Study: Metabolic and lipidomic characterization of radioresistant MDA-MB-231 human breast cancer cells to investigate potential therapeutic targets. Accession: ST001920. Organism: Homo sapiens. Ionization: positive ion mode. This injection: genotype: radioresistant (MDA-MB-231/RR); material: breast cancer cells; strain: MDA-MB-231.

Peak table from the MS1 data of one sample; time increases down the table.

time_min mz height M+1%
1.72 775.5 2.5e4 -
1.72 750.5 2.2e4 -
1.72 831.6 2.2e4 -
1.72 599.7 2.0e4 -
1.72 832.9 3.1e4 -
1.72 796.6 2.8e4 -
1.72 565.2 2.7e4 -
1.72 814.3 2.3e4 -
1.72 1037.4 2.2e4 -
1.72 485.0 2.0e4 -
1.72 758.4 4.3e4 74
1.72 816.9 3.2e4 -
1.72 606.9 2.6e4 -
1.72 719.6 2.3e4 -
1.72 606.1 2.0e4 -
1.72 1035.6 3.4e4 -
1.72 581.2 2.5e4 -
1.72 677.2 2.5e4 -
1.72 1033.8 2.5e4 -
1.72 793.5 2.0e4 -
1.72 608.2 3.5e4 -
1.72 808.6 2.8e4 -
1.72 896.7 2.7e4 -
1.72 586.1 2.4e4 -
1.73 595.5 3.2e4 51
1.73 744.4 2.5e4 61
1.73 783.5 2.5e4 -
1.73 590.7 2.5e4 -
1.73 721.9 2.4e4 -
1.73 822.0 2.2e4 -
1.73 825.1 2.2e4 84
1.73 593.1 4.3e4 -
1.73 735.4 2.5e4 -
1.73 1034.5 2.1e4 -
1.73 810.9 3.0e4 -
1.73 703.5 2.9e4 -
1.73 781.7 2.3e4 -
1.73 1168.2 3.2e4 -
1.73 720.1 3.1e4 -
1.73 822.2 2.6e4 -
1.73 825.7 2.3e4 -
1.73 894.5 2.2e4 -
1.73 623.0 2.1e4 -
1.73 817.1 4.0e4 -
1.73 625.2 3.9e4 -
1.73 612.5 3.1e4 -
1.73 809.6 2.5e4 -
1.73 687.1 2.3e4 -
1.73 824.2 2.2e4 -
1.73 642.0 2.1e4 -
1.74 595.2 3.9e4 -
1.74 576.9 3.9e4 -
1.74 734.5 3.8e4 -
1.74 575.2 3.0e4 -
1.74 607.2 2.9e4 -
1.74 630.8 2.4e4 -
1.74 1008.6 2.4e4 -
1.74 776.4 2.1e4 -
1.74 1014.4 4.3e4 43
1.74 777.0 3.4e4 -
1.74 759.8 3.2e4 -
1.74 596.3 3.0e4 -
1.74 643.0 2.5e4 -
1.74 1038.5 2.3e4 -
1.74 835.2 2.3e4 -
1.74 1038.2 2.2e4 -
1.74 790.2 2.0e4 -
1.74 733.5 3.4e4 68
1.74 627.4 3.1e4 -
1.74 624.7 2.9e4 -
1.74 834.6 2.8e4 -
1.74 769.5 2.3e4 -
1.74 598.3 2.2e4 -
1.74 639.1 2.2e4 -
1.74 772.6 2.1e4 -
1.74 639.5 2.1e4 -
1.74 1036.0 3.0e4 -
1.74 834.7 2.5e4 -
1.74 798.7 2.4e4 -
1.74 833.3 2.3e4 -
1.74 591.8 2.3e4 -
1.74 686.3 2.0e4 -
1.75 746.5 4.2e4 -
1.75 782.5 3.6e4 -
1.75 614.9 2.7e4 -
1.75 1056.3 2.0e4 -
1.75 985.4 3.3e4 -
1.75 593.3 2.8e4 -
1.75 1033.3 2.7e4 -
1.75 828.3 2.2e4 -
1.75 1169.8 2.0e4 -
1.75 760.0 4.0e4 -
1.75 596.0 3.4e4 -
1.75 611.6 3.2e4 -
1.75 718.4 2.7e4 -
1.75 792.3 2.3e4 -
1.75 830.9 2.2e4 -
1.75 748.5 2.6e4 -
1.75 584.7 2.3e4 -
1.75 600.5 2.3e4 -
